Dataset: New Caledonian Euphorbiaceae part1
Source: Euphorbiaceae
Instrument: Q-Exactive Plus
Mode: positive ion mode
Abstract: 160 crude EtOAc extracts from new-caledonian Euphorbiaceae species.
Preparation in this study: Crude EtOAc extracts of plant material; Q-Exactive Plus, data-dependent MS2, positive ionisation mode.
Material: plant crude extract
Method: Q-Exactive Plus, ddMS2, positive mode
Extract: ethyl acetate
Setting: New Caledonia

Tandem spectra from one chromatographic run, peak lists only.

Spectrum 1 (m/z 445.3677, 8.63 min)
#mz INTENSITY
165.091 1.00
69.071 0.49
137.060 0.43
57.071 0.39
151.076 0.33
71.086 0.32
83.086 0.27
97.101 0.26
95.086 0.23
81.070 0.22
417.372 0.19
85.102 0.19
107.086 0.18
109.101 0.18

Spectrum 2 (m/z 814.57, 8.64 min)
#mz INTENSITY
535.272 1.00
536.275 0.50
534.265 0.24
507.279 0.09
461.235 0.09
462.239 0.06
537.279 0.05
447.219 0.05
508.280 0.04
81.071 0.03
435.254 0.03
151.076 0.03
95.086 0.02
107.086 0.02

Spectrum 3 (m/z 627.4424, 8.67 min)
#mz INTENSITY
145.102 1.00
119.086 0.92
133.102 0.79
121.102 0.77
105.071 0.65
93.071 0.63
107.086 0.59
157.102 0.55
81.071 0.54
159.118 0.51
149.097 0.45
95.086 0.39
131.086 0.38
109.102 0.37

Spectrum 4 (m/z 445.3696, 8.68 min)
#mz INTENSITY
139.076 1.00
69.071 0.78
165.092 0.71
83.086 0.69
57.071 0.62
95.086 0.56
81.071 0.54
71.086 0.50
97.102 0.47
109.102 0.31
107.086 0.29
111.117 0.26
165.055 0.25
55.055 0.25

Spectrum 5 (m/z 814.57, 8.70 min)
#mz INTENSITY
535.272 1.00
536.275 0.49
534.264 0.25
507.279 0.09
461.235 0.09
462.238 0.06
508.282 0.04
447.218 0.04
537.278 0.04
95.086 0.03
151.076 0.03
81.071 0.03
435.255 0.03
448.223 0.02

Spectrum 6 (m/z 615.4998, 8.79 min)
#mz INTENSITY
89.060 1.00
81.070 0.66
95.086 0.59
69.070 0.37
107.086 0.37
121.101 0.36
119.086 0.34
109.102 0.33
133.086 0.31
133.101 0.30
93.070 0.30
161.132 0.30
135.117 0.29
105.070 0.28

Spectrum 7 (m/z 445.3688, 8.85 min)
#mz INTENSITY
177.091 1.00
69.071 0.81
139.076 0.67
83.086 0.62
57.071 0.59
165.091 0.39
97.102 0.38
137.060 0.37
81.071 0.36
179.070 0.35
95.086 0.34
71.086 0.34
151.076 0.31
165.055 0.29

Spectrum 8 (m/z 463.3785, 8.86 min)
#mz INTENSITY
177.091 1.00
57.071 0.48
139.076 0.45
69.071 0.38
83.086 0.35
71.086 0.34
137.060 0.33
445.369 0.31
64.019 0.26
81.071 0.26
97.102 0.25
179.070 0.23
95.086 0.23
165.055 0.19

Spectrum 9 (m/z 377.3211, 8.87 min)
#mz INTENSITY
69.071 1.00
83.086 0.23
81.070 0.18
57.071 0.17
252.187 0.10
251.179 0.08
183.117 0.06
95.086 0.06
109.102 0.06
157.101 0.05
377.321 0.05
225.164 0.04
89.060 0.04
199.149 0.04

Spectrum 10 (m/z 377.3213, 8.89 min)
#mz INTENSITY
69.071 1.00
83.086 0.24
81.071 0.19
57.071 0.17
252.187 0.11
70.074 0.07
251.180 0.06
183.117 0.06
109.102 0.06
157.101 0.06
253.194 0.06
95.086 0.06
55.055 0.05
107.086 0.04

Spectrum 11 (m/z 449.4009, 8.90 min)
#mz INTENSITY
139.076 1.00
403.394 0.78
97.102 0.71
83.086 0.58
431.390 0.57
69.071 0.55
57.071 0.54
71.086 0.44
165.091 0.41
95.086 0.41
64.062 0.40
137.096 0.38
109.102 0.34
179.143 0.34

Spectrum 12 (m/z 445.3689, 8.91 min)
#mz INTENSITY
139.076 1.00
69.071 0.72
83.086 0.63
81.071 0.54
57.071 0.52
95.086 0.46
97.102 0.40
71.086 0.35
93.071 0.29
109.102 0.26
107.086 0.25
165.055 0.23
111.117 0.22
165.092 0.22

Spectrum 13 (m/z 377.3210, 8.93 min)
#mz INTENSITY
69.071 1.00
83.086 0.27
57.071 0.21
81.070 0.19
252.187 0.10
251.180 0.08
64.059 0.07
157.101 0.06
183.117 0.06
95.086 0.05
109.101 0.05
89.060 0.05
55.055 0.05
253.195 0.05

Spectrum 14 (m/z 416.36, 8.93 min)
#mz INTENSITY
151.075 1.00
191.107 0.26
150.068 0.20
177.091 0.14
152.079 0.11
57.071 0.06
205.122 0.05
416.363 0.05
71.086 0.04
192.110 0.04
69.070 0.03
149.096 0.03
163.076 0.03
95.086 0.03

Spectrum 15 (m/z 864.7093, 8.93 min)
#mz INTENSITY
81.070 1.00
95.086 0.84
93.070 0.81
107.086 0.69
121.101 0.68
105.070 0.64
119.086 0.59
109.101 0.43
145.101 0.40
133.101 0.38
135.117 0.37
101.071 0.36
67.055 0.34
159.117 0.34

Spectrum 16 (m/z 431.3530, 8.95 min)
#mz INTENSITY
167.070 1.00
151.076 0.37
57.071 0.33
71.086 0.27
165.091 0.26
165.055 0.17
85.102 0.16
69.071 0.16
207.102 0.15
95.086 0.14
193.086 0.14
189.091 0.11
83.086 0.10
203.107 0.09

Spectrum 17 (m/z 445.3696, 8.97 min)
#mz INTENSITY
139.075 1.00
69.071 0.90
57.071 0.75
95.086 0.75
81.070 0.69
165.091 0.66
83.086 0.65
71.086 0.57
97.102 0.51
107.086 0.44
109.102 0.41
151.075 0.33
111.117 0.33
85.102 0.33

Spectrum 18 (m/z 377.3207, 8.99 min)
#mz INTENSITY
69.071 1.00
83.086 0.23
57.071 0.20
81.071 0.19
252.187 0.11
251.180 0.08
109.102 0.07
183.117 0.06
157.101 0.06
95.086 0.05
253.194 0.05
199.149 0.05
377.321 0.04
211.148 0.04

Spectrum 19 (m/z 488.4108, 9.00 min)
#mz INTENSITY
165.091 1.00
57.071 0.14
177.091 0.13
71.086 0.11
149.096 0.09
85.102 0.08
191.107 0.06
166.095 0.06
205.123 0.05
81.071 0.05
60.045 0.04
179.107 0.04
470.401 0.03
69.071 0.03

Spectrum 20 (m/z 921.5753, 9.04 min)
#mz INTENSITY
565.245 1.00
593.240 0.54
625.266 0.37
537.251 0.29
583.256 0.28
549.251 0.26
519.240 0.17
566.248 0.17
643.276 0.16
555.265 0.11
594.244 0.10
533.219 0.09
509.218 0.09
582.247 0.09

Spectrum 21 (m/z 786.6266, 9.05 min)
#mz INTENSITY
165.091 1.00
137.060 0.21
277.180 0.11
203.107 0.09
217.123 0.05
199.112 0.05
95.086 0.05
81.071 0.05
109.102 0.05
249.185 0.04
231.174 0.04
203.180 0.04
205.123 0.04
189.091 0.04

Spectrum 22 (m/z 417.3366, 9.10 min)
#mz INTENSITY
153.055 1.00
57.071 0.25
71.086 0.21
151.075 0.20
137.060 0.19
193.086 0.18
69.070 0.13
179.070 0.12
85.102 0.10
83.086 0.09
175.075 0.07
81.070 0.07
97.102 0.06
167.070 0.06

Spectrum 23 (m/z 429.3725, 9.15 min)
#mz INTENSITY
165.091 1.00
57.070 0.18
71.086 0.17
163.111 0.16
191.106 0.14
177.091 0.14
149.096 0.13
205.122 0.12
85.101 0.08
219.138 0.07
95.086 0.07
175.111 0.06
63.989 0.06
109.101 0.06

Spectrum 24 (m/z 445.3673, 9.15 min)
#mz INTENSITY
165.091 1.00
69.070 0.97
57.070 0.83
151.075 0.75
139.075 0.70
83.086 0.66
71.086 0.55
81.070 0.50
95.086 0.46
97.101 0.44
203.106 0.41
55.055 0.35
109.101 0.30
85.102 0.29

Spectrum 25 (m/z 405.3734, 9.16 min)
#mz INTENSITY
139.075 1.00
195.138 0.82
181.123 0.78
405.373 0.65
57.071 0.60
209.154 0.56
167.107 0.50
71.086 0.49
151.112 0.39
223.169 0.34
153.091 0.32
69.071 0.30
83.086 0.30
85.102 0.28

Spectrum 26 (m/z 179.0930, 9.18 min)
#mz INTENSITY
137.082 1.00
56.014 0.26
95.061 0.25
97.040 0.15
179.094 0.13
136.087 0.08
110.071 0.05
68.050 0.05
138.103 0.05
162.103 0.05
120.056 0.04
161.082 0.04
137.107 0.04
105.070 0.03

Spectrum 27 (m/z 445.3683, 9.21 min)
#mz INTENSITY
139.075 1.00
69.071 0.87
57.071 0.67
83.086 0.63
81.070 0.51
95.086 0.49
97.102 0.45
165.091 0.40
71.086 0.38
63.988 0.31
109.101 0.30
107.086 0.28
55.055 0.27
165.055 0.27

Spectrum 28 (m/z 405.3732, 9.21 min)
#mz INTENSITY
139.075 1.00
93.070 0.61
153.091 0.51
95.086 0.44
111.081 0.39
405.373 0.36
167.107 0.34
181.122 0.27
71.086 0.26
195.138 0.26
57.071 0.25
209.154 0.17
85.102 0.17
223.169 0.11

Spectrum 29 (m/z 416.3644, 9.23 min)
#mz INTENSITY
151.075 1.00
191.107 0.23
150.068 0.17
177.091 0.12
152.081 0.08
416.366 0.07
205.122 0.04
57.071 0.04
71.086 0.04
149.096 0.03
135.081 0.03
164.083 0.03
95.086 0.03
163.075 0.02

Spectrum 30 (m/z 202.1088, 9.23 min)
#mz INTENSITY
161.082 1.00
202.110 0.13
120.056 0.12
79.030 0.06
159.117 0.05
145.101 0.05
179.093 0.05
93.045 0.05
121.064 0.05
134.071 0.04
162.087 0.04
119.061 0.03

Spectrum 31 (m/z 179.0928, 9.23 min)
#mz INTENSITY
137.082 1.00
95.061 0.34
56.014 0.24
97.040 0.17
179.094 0.15
136.087 0.11
110.072 0.08
138.102 0.06
162.103 0.06
120.056 0.05
68.050 0.05
161.082 0.05
96.056 0.04
121.101 0.02

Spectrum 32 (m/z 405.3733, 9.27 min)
#mz INTENSITY
139.075 1.00
93.070 0.47
153.091 0.45
111.081 0.36
95.086 0.36
405.373 0.36
167.107 0.34
181.122 0.29
57.071 0.27
71.086 0.26
195.138 0.26
209.153 0.15
85.102 0.14
223.169 0.10

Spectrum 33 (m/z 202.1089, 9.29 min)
#mz INTENSITY
161.082 1.00
120.056 0.15
202.109 0.11
179.092 0.05
121.064 0.05
93.045 0.05
79.030 0.05
119.060 0.04
162.087 0.04
134.071 0.03
159.117 0.03
145.101 0.03

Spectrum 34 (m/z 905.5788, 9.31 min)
#mz INTENSITY
627.282 1.00
567.261 0.99
626.274 0.29
595.256 0.20
628.285 0.18
568.265 0.15
538.255 0.13
566.248 0.09
539.263 0.09
493.221 0.07
504.248 0.07
507.240 0.06
537.250 0.05
503.245 0.05

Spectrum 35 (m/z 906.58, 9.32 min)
#mz INTENSITY
627.282 1.00
567.261 0.92
628.285 0.50
568.265 0.48
626.275 0.23
595.256 0.18
596.260 0.11
493.224 0.07
507.241 0.07
494.228 0.07
629.289 0.05
539.261 0.04
566.250 0.04
569.266 0.04

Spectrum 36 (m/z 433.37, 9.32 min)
#mz INTENSITY
167.071 1.00
69.071 0.48
57.071 0.47
151.076 0.41
83.086 0.40
71.086 0.29
97.102 0.27
168.074 0.20
85.102 0.18
111.117 0.16
55.055 0.15
177.091 0.10
139.076 0.08
81.070 0.07

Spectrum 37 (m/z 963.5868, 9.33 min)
#mz INTENSITY
607.256 1.00
635.251 0.53
579.261 0.33
667.277 0.27
591.261 0.25
625.266 0.24
561.252 0.18
608.259 0.16
685.288 0.12
597.274 0.12
551.228 0.09
535.233 0.08
626.271 0.08
636.255 0.07

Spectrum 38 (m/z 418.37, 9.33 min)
#mz INTENSITY
151.076 1.00
152.079 0.56
150.068 0.44
191.107 0.24
192.110 0.22
418.375 0.10
153.080 0.09
57.071 0.05
178.095 0.05
177.092 0.04
164.082 0.04
163.076 0.03
193.112 0.03
71.086 0.03

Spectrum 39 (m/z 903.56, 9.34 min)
#mz INTENSITY
538.257 1.00
537.250 0.84
565.245 0.74
503.245 0.65
521.255 0.39
547.234 0.24
566.248 0.17
539.262 0.15
504.249 0.15
607.254 0.15
493.265 0.15
465.229 0.12
625.265 0.10
466.236 0.10

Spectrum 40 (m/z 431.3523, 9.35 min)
#mz INTENSITY
167.070 1.00
151.075 0.34
57.071 0.32
71.086 0.27
165.091 0.19
69.070 0.15
193.086 0.14
85.102 0.14
165.055 0.13
83.086 0.12
207.101 0.11
81.070 0.11
189.091 0.09
95.086 0.09

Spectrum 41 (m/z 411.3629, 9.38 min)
#mz INTENSITY
109.065 1.00
97.065 0.90
83.086 0.20
69.071 0.20
95.086 0.15
81.070 0.14
97.102 0.10
109.102 0.10
123.081 0.09
107.086 0.08
83.050 0.08
121.102 0.07
123.117 0.06
135.117 0.06

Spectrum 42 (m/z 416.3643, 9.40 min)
#mz INTENSITY
151.075 1.00
150.068 0.33
191.107 0.28
177.091 0.12
152.080 0.09
416.365 0.08
57.071 0.06
205.123 0.04
71.086 0.04
163.076 0.04
149.096 0.03
69.071 0.03
135.081 0.03
192.110 0.03

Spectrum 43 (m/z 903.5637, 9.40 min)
#mz INTENSITY
538.258 1.00
565.245 0.77
503.245 0.76
537.251 0.75
547.235 0.38
521.256 0.38
607.256 0.25
566.250 0.21
504.249 0.17
465.229 0.15
539.262 0.15
519.240 0.14
493.269 0.13
548.237 0.11

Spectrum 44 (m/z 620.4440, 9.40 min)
#mz INTENSITY
296.105 1.00
355.154 0.50
297.111 0.20
313.143 0.19
137.060 0.18
165.091 0.10
268.110 0.10
354.148 0.06
620.446 0.06
337.142 0.06
312.136 0.06
202.099 0.06
309.149 0.05
563.409 0.05

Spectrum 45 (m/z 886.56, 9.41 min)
#mz INTENSITY
531.239 1.00
559.234 0.53
503.244 0.35
591.260 0.33
515.244 0.32
549.250 0.24
485.234 0.24
609.270 0.13
521.259 0.12
475.210 0.10
547.233 0.09
548.241 0.09
541.223 0.08
459.216 0.07

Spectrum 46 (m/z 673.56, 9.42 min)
#mz INTENSITY
165.091 1.00
181.122 0.17
166.095 0.13
111.044 0.10
203.108 0.07
217.122 0.06
163.112 0.04
95.086 0.04
145.101 0.04
135.117 0.04
81.070 0.03
69.070 0.03
205.122 0.03
182.125 0.03

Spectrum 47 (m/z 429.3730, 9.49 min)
#mz INTENSITY
165.091 1.00
57.071 0.20
163.112 0.17
71.086 0.16
177.091 0.14
191.107 0.14
205.122 0.13
149.096 0.12
85.102 0.08
95.086 0.07
175.112 0.06
81.070 0.06
219.138 0.05
69.070 0.05

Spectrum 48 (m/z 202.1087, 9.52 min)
#mz INTENSITY
161.082 1.00
120.056 0.18
202.110 0.12
179.093 0.06
121.064 0.05
79.030 0.05
162.087 0.05
93.045 0.04
134.071 0.04
145.102 0.04
159.117 0.03
119.061 0.03

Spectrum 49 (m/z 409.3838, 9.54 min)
#mz INTENSITY
95.086 1.00
137.133 0.83
81.070 0.62
109.102 0.40
135.117 0.28
123.117 0.25
121.102 0.24
83.086 0.22
69.071 0.21
107.086 0.20
149.133 0.20
93.070 0.13
147.116 0.12
133.101 0.11

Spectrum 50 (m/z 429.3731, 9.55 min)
#mz INTENSITY
165.091 1.00
57.071 0.21
163.112 0.16
71.086 0.15
177.091 0.14
191.107 0.14
205.123 0.14
149.096 0.11
85.102 0.08
95.086 0.07
81.070 0.06
219.138 0.06
175.112 0.06
166.095 0.05

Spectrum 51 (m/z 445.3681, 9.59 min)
#mz INTENSITY
57.071 1.00
69.071 0.99
137.060 0.95
139.075 0.93
83.086 0.86
71.086 0.73
97.102 0.54
64.084 0.49
95.086 0.45
151.075 0.44
165.091 0.43
81.071 0.42
85.102 0.38
107.086 0.36

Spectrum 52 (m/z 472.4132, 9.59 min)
#mz INTENSITY
165.091 1.00
194.118 0.73
206.118 0.68
164.107 0.43
63.951 0.32
57.071 0.23
149.096 0.20
69.071 0.19
71.086 0.16
97.102 0.14
83.086 0.13
147.080 0.09
85.102 0.08
454.403 0.08

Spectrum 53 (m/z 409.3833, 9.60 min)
#mz INTENSITY
95.086 1.00
137.133 0.88
81.070 0.63
109.102 0.49
123.117 0.31
141.055 0.27
135.117 0.26
121.101 0.23
107.086 0.21
149.133 0.17
69.070 0.13
83.086 0.13
163.148 0.13
142.058 0.13

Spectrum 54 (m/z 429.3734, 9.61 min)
#mz INTENSITY
165.091 1.00
163.112 0.19
57.071 0.16
71.086 0.16
205.122 0.15
191.107 0.14
177.091 0.12
149.096 0.12
95.086 0.08
85.102 0.08
175.112 0.06
219.139 0.05
164.083 0.05
81.070 0.04

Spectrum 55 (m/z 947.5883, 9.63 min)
#mz INTENSITY
609.270 1.00
669.292 1.00
668.284 0.27
595.255 0.17
670.296 0.15
535.234 0.14
610.275 0.14
567.260 0.11
549.252 0.07
507.240 0.07
536.238 0.07
568.266 0.05
81.070 0.05
596.260 0.04

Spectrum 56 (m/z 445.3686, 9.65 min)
#mz INTENSITY
139.076 1.00
69.071 0.89
57.071 0.68
83.086 0.62
137.060 0.51
97.102 0.47
95.086 0.45
71.086 0.44
81.070 0.42
109.101 0.29
151.076 0.28
111.117 0.26
107.086 0.26
165.091 0.25

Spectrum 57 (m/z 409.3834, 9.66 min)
#mz INTENSITY
95.086 1.00
81.070 0.67
137.132 0.56
109.101 0.45
135.117 0.32
123.117 0.27
107.086 0.26
121.101 0.23
147.117 0.20
149.132 0.17
163.148 0.16
189.163 0.10
69.070 0.10
215.181 0.09

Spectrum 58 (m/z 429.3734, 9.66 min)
#mz INTENSITY
165.091 1.00
57.071 0.18
163.112 0.16
191.107 0.14
71.086 0.14
205.123 0.14
177.091 0.14
149.096 0.10
85.102 0.08
164.083 0.06
175.112 0.06
219.138 0.06
81.070 0.06
95.086 0.05

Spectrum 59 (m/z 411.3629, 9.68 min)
#mz INTENSITY
411.363 1.00
83.086 0.90
81.070 0.72
69.071 0.54
95.086 0.49
97.065 0.49
109.065 0.34
71.086 0.33
175.112 0.33
135.117 0.33
161.097 0.32
57.071 0.31
109.102 0.29
163.148 0.24

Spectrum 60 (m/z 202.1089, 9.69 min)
#mz INTENSITY
161.082 1.00
120.056 0.17
202.109 0.10
93.045 0.06
159.117 0.06
179.093 0.05
162.087 0.05
121.064 0.04
145.101 0.04
79.030 0.04
134.071 0.03
119.060 0.02

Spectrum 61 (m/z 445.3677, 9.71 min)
#mz INTENSITY
139.076 1.00
69.071 0.91
57.071 0.69
83.086 0.64
81.071 0.56
109.102 0.44
95.086 0.43
97.102 0.41
71.086 0.31
107.086 0.30
165.092 0.30
55.055 0.26
135.117 0.25
121.102 0.25

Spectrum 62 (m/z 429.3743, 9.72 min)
#mz INTENSITY
165.091 1.00
163.112 0.16
57.071 0.16
71.086 0.15
205.122 0.14
191.107 0.14
177.091 0.13
149.096 0.10
85.102 0.08
175.112 0.06
219.138 0.06
164.083 0.06
81.070 0.06
95.086 0.05

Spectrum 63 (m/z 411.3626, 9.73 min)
#mz INTENSITY
83.086 1.00
97.065 0.44
69.070 0.33
109.065 0.32
55.055 0.24
57.071 0.13
97.101 0.10
81.070 0.08
71.086 0.07
411.363 0.03
83.050 0.03
84.089 0.03
95.086 0.02
123.081 0.02

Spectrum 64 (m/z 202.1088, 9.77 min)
#mz INTENSITY
161.082 1.00
120.056 0.16
202.110 0.12
179.093 0.07
93.045 0.05
79.030 0.05
162.086 0.04
145.101 0.04
134.071 0.04
121.063 0.03
119.061 0.03
159.117 0.03
175.098 0.03
68.050 0.02

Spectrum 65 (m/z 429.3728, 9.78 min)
#mz INTENSITY
165.091 1.00
57.071 0.15
163.112 0.14
205.122 0.13
177.091 0.13
191.107 0.11
71.086 0.11
149.096 0.09
164.083 0.08
175.111 0.06
95.086 0.05
85.102 0.05
219.138 0.05
166.094 0.05

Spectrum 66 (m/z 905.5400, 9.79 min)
#mz INTENSITY
549.213 1.00
577.208 0.25
533.217 0.21
609.234 0.20
503.206 0.17
521.218 0.16
548.240 0.15
550.214 0.14
567.224 0.10
547.234 0.08
627.246 0.07
532.247 0.07
576.234 0.06
559.192 0.06

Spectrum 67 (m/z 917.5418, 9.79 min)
#mz INTENSITY
561.214 1.00
589.208 0.31
545.219 0.24
515.208 0.21
533.219 0.18
562.217 0.14
621.234 0.11
543.204 0.08
571.200 0.08
534.226 0.06
551.228 0.06
579.221 0.06
590.214 0.05
607.256 0.05

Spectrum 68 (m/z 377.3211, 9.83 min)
#mz INTENSITY
69.071 1.00
83.086 0.23
81.070 0.21
57.071 0.16
252.188 0.11
251.179 0.09
95.086 0.07
183.117 0.07
109.102 0.06
157.102 0.05
211.148 0.05
253.195 0.04
199.150 0.04
55.055 0.04

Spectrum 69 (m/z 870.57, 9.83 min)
#mz INTENSITY
533.255 1.00
593.276 0.95
592.268 0.35
459.217 0.15
519.239 0.08
460.225 0.06
531.240 0.05
532.246 0.04
492.252 0.04
461.232 0.03
560.241 0.03
505.220 0.03
577.245 0.03
520.245 0.02

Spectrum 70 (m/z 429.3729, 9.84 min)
#mz INTENSITY
165.091 1.00
57.071 0.18
163.112 0.15
177.091 0.15
71.086 0.13
191.107 0.13
205.123 0.13
149.096 0.11
164.084 0.07
85.102 0.07
95.086 0.06
166.094 0.05
219.138 0.05
175.112 0.05

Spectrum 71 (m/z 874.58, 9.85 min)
#mz INTENSITY
594.278 1.00
595.282 0.93
534.258 0.87
535.261 0.83
593.273 0.38
533.254 0.31
596.285 0.20
536.264 0.17
461.226 0.14
460.221 0.13
462.232 0.08
592.269 0.06
459.215 0.05
520.242 0.05

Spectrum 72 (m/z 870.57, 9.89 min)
#mz INTENSITY
533.255 1.00
593.276 0.97
592.268 0.35
459.218 0.16
519.239 0.09
460.225 0.07
531.240 0.06
532.246 0.04
492.253 0.04
461.233 0.03
577.245 0.03
520.245 0.03
560.241 0.03
591.260 0.03

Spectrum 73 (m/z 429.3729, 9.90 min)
#mz INTENSITY
165.091 1.00
57.071 0.17
163.112 0.15
191.107 0.14
205.123 0.14
71.086 0.13
177.091 0.12
149.096 0.11
164.084 0.08
85.102 0.08
95.086 0.06
81.071 0.06
175.112 0.06
166.095 0.05

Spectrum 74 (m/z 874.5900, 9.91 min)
#mz INTENSITY
594.279 1.00
595.283 0.93
534.259 0.84
535.262 0.82
593.274 0.41
533.255 0.31
596.285 0.21
536.265 0.16
460.222 0.13
461.226 0.13
462.234 0.08
592.267 0.06
459.219 0.05
521.245 0.04

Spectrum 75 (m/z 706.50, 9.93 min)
#mz INTENSITY
495.266 1.00
439.203 0.50
383.141 0.12
551.329 0.11
496.269 0.10
57.071 0.05
440.207 0.05

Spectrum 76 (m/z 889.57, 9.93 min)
#mz INTENSITY
550.254 1.00
532.243 0.91
504.249 0.82
610.275 0.81
549.249 0.64
592.265 0.61
560.238 0.53
531.240 0.49
503.245 0.47
609.270 0.44
551.259 0.43
522.263 0.38
516.249 0.32
533.248 0.30

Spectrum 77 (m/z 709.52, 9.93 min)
#mz INTENSITY
495.267 1.00
496.270 0.57
439.204 0.52
440.208 0.25
383.141 0.15
551.330 0.11
552.332 0.08
497.273 0.07
57.071 0.07
384.144 0.05
441.211 0.03
327.078 0.02

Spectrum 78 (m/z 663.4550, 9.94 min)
#mz INTENSITY
439.202 1.00
495.265 0.92
383.140 0.43
57.070 0.13
496.268 0.10
440.206 0.09
327.077 0.09
384.143 0.04
551.328 0.03

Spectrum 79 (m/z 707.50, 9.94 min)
#mz INTENSITY
495.265 1.00
439.203 0.54
496.268 0.26
383.140 0.14
440.206 0.12
551.328 0.11
57.071 0.06
552.331 0.03
384.142 0.03
327.077 0.02

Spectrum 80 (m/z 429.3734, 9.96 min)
#mz INTENSITY
165.091 1.00
57.071 0.22
177.091 0.17
163.112 0.16
205.123 0.16
191.107 0.15
71.086 0.14
149.096 0.10
85.102 0.08
95.086 0.07
164.084 0.06
64.058 0.06
81.070 0.06
219.137 0.05

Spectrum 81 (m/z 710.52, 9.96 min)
#mz INTENSITY
496.270 1.00
440.208 0.51
495.267 0.45
497.273 0.29
439.204 0.29
552.333 0.13
384.145 0.11
441.210 0.11
383.142 0.10
57.071 0.07
553.337 0.04
551.330 0.04
385.149 0.02
498.276 0.02

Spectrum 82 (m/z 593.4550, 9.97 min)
#mz INTENSITY
593.456 1.00
533.256 0.22
534.258 0.07
460.225 0.04
461.234 0.03
327.157 0.03
310.312 0.02
505.227 0.01
565.284 0.01
564.233 0.01
480.271 0.01
462.239 0.01
424.212 0.01
550.437 0.01

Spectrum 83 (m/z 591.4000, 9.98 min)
#mz INTENSITY
591.397 1.00
478.274 0.59
534.338 0.48
422.212 0.40
479.271 0.38
535.334 0.32
306.163 0.25
423.208 0.23
289.137 0.20
421.209 0.20
250.101 0.19
307.167 0.18
290.140 0.18
477.273 0.15

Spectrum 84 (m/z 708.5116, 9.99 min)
#mz INTENSITY
495.266 1.00
439.204 0.48
496.269 0.18
551.329 0.12
383.141 0.12
440.207 0.09
57.071 0.07
552.333 0.02

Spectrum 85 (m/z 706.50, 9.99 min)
#mz INTENSITY
495.266 1.00
439.204 0.51
383.141 0.13
551.329 0.10
496.271 0.09
57.071 0.06
440.208 0.04

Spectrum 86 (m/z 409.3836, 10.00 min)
#mz INTENSITY
95.086 1.00
137.132 0.73
109.101 0.65
81.070 0.58
123.117 0.47
121.101 0.35
229.195 0.34
135.117 0.29
107.086 0.29
149.133 0.25
69.070 0.24
231.210 0.20
147.117 0.20
203.180 0.19

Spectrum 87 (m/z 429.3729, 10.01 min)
#mz INTENSITY
165.091 1.00
57.071 0.20
163.112 0.16
71.086 0.15
205.122 0.14
191.107 0.14
177.091 0.14
149.096 0.10
95.086 0.07
85.102 0.07
69.071 0.07
311.294 0.06
81.070 0.06
219.138 0.06

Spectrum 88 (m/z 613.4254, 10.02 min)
#mz INTENSITY
95.086 1.00
119.086 0.94
107.086 0.87
93.070 0.82
121.101 0.75
81.070 0.62
109.101 0.56
105.070 0.56
145.101 0.55
55.055 0.52
133.101 0.47
157.101 0.47
69.070 0.43
159.117 0.38

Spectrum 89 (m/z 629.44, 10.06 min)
#mz INTENSITY
188.071 1.00
200.071 0.44
189.074 0.14
362.139 0.11
201.074 0.06
158.060 0.05
202.087 0.05
350.139 0.05
363.143 0.04
214.086 0.03
202.050 0.03
130.065 0.03
629.442 0.03
165.091 0.02

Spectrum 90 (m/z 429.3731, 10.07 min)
#mz INTENSITY
165.091 1.00
57.071 0.18
163.112 0.16
71.086 0.15
205.122 0.13
177.091 0.11
191.107 0.10
149.096 0.09
164.083 0.08
85.102 0.08
175.112 0.07
95.086 0.07
83.086 0.06
219.139 0.06

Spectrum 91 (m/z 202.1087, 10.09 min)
#mz INTENSITY
161.082 1.00
120.056 0.15
202.109 0.11
93.045 0.08
179.093 0.06
121.064 0.05
134.072 0.05
79.030 0.04
159.116 0.04
145.101 0.04
162.087 0.03
175.098 0.03
68.050 0.03
95.086 0.02
